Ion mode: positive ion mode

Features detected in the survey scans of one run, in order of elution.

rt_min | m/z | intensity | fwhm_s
16.95 | 605.575 | 4.9e1 | 3
16.95 | 586.523 | 4.1e1 | 7
16.95 | 587.522 | 2.8e1 | 5
16.95 | 459.342 | 1.9e1 | 4
16.95 | 786.774 | 1.3e1 | 4
16.96 | 393.308 | 4.1e1 | 6
16.96 | 399.309 | 3.5e1 | 19
16.96 | 532.483 | 2.5e1 | 5
16.96 | 612.652 | 2.0e1 | 5
16.96 | 530.477 | 1.7e1 | 6
16.96 | 764.534 | 1.7e1 | 4
16.97 | 647.636 | 3.7e1 | 3
16.97 | 533.489 | 2.5e1 | 3
16.97 | 667.701 | 2.4e1 | 5
16.97 | 750.519 | 1.9e1 | 6
16.97 | 149.023 | 1.7e1 | 8
16.97 | 456.443 | 1.5e1 | 4
16.97 | 729.737 | 1.2e1 | 4
16.98 | 652.679 | 3.7e1 | 7
16.98 | 503.435 | 1.5e1 | 4
16.98 | 744.676 | 1.3e1 | 5
16.99 | 686.652 | 3.4e1 | 5
17.00 | 530.465 | 1.7e1 | 4
17.01 | 685.455 | 4.2e1 | 3
17.01 | 698.652 | 3.5e1 | 9
17.01 | 193.160 | 3.5e1 | 4
17.01 | 558.489 | 3.0e1 | 8
17.01 | 360.325 | 5.4e1 | 4
17.01 | 175.150 | 3.1e1 | 3
17.01 | 282.284 | 2.0e1 | 2
17.02 | 251.185 | 5.3e1 | 3
17.02 | 182.191 | 4.6e1 | 9
17.02 | 401.288 | 4.1e1 | 4
17.02 | 570.602 | 2.5e1 | 6
17.02 | 611.533 | 2.5e1 | 3
17.02 | 521.489 | 2.3e1 | 5
17.02 | 541.439 | 1.7e1 | 6
17.03 | 599.525 | 3.7e1 | 3
17.03 | 501.405 | 1.9e1 | 3
17.03 | 513.411 | 1.9e1 | 4
17.03 | 495.462 | 1.9e1 | 5
17.03 | 744.735 | 1.6e1 | 3
17.04 | 702.685 | 4.1e1 | 6
17.04 | 726.694 | 2.2e1 | 4
17.04 | 678.511 | 1.8e1 | 6
17.05 | 656.602 | 5.3e1 | 6
17.05 | 551.536 | 4.6e1 | 16
17.05 | 482.458 | 3.6e1 | 4
17.05 | 445.322 | 3.1e1 | 6
17.06 | 540.556 | 5.4e1 | 13
17.06 | 567.561 | 5.3e1 | 7
17.06 | 563.535 | 5.3e1 | 3
17.06 | 635.630 | 5.1e1 | 15
17.06 | 553.541 | 4.6e1 | 4
17.06 | 525.515 | 4.0e1 | 3
17.06 | 665.670 | 3.8e1 | 5
17.06 | 557.483 | 3.3e1 | 4
17.06 | 523.499 | 3.0e1 | 10
17.06 | 733.574 | 2.4e1 | 9
17.06 | 424.369 | 2.0e1 | 4
17.06 | 692.698 | 5.5e1 | 5
17.06 | 617.580 | 5.3e1 | 18
17.06 | 663.650 | 4.9e1 | 6
17.06 | 627.576 | 4.5e1 | 4
17.06 | 657.602 | 3.7e1 | 3
17.06 | 415.306 | 2.9e1 | 4
17.06 | 528.417 | 2.5e1 | 5
17.06 | 484.394 | 2.0e1 | 6
17.07 | 546.495 | 5.4e1 | 9
17.07 | 524.521 | 5.4e1 | 10
17.07 | 718.706 | 5.1e1 | 6
17.07 | 686.659 | 5.0e1 | 3
17.07 | 679.673 | 5.0e1 | 5
17.07 | 692.711 | 4.9e1 | 5
17.07 | 575.520 | 4.9e1 | 6
17.07 | 535.497 | 4.2e1 | 9
17.07 | 716.695 | 3.7e1 | 7
17.07 | 521.475 | 3.2e1 | 4
17.07 | 699.656 | 2.6e1 | 3
17.08 | 670.621 | 4.4e1 | 5
17.08 | 611.614 | 4.1e1 | 5
17.08 | 520.490 | 3.9e1 | 7
17.08 | 682.625 | 3.6e1 | 5
17.08 | 273.172 | 2.9e1 | 9
17.08 | 710.673 | 2.7e1 | 3
17.09 | 572.509 | 5.1e1 | 5
17.09 | 413.278 | 5.0e1 | 5
17.09 | 661.643 | 4.1e1 | 13
17.09 | 573.496 | 3.8e1 | 4
17.09 | 408.367 | 1.7e1 | 4
17.09 | 733.738 | 1.6e1 | 3
17.09 | 467.433 | 1.4e1 | 5
17.09 | 704.530 | 1.2e1 | 5
17.10 | 600.546 | 5.5e1 | 20
17.10 | 587.519 | 4.2e1 | 7
17.10 | 545.483 | 3.0e1 | 7
17.10 | 730.723 | 2.6e1 | 12
17.10 | 103.961 | 2.6e1 | 9
17.10 | 561.403 | 1.6e1 | 6
17.10 | 261.137 | 1.4e1 | 5
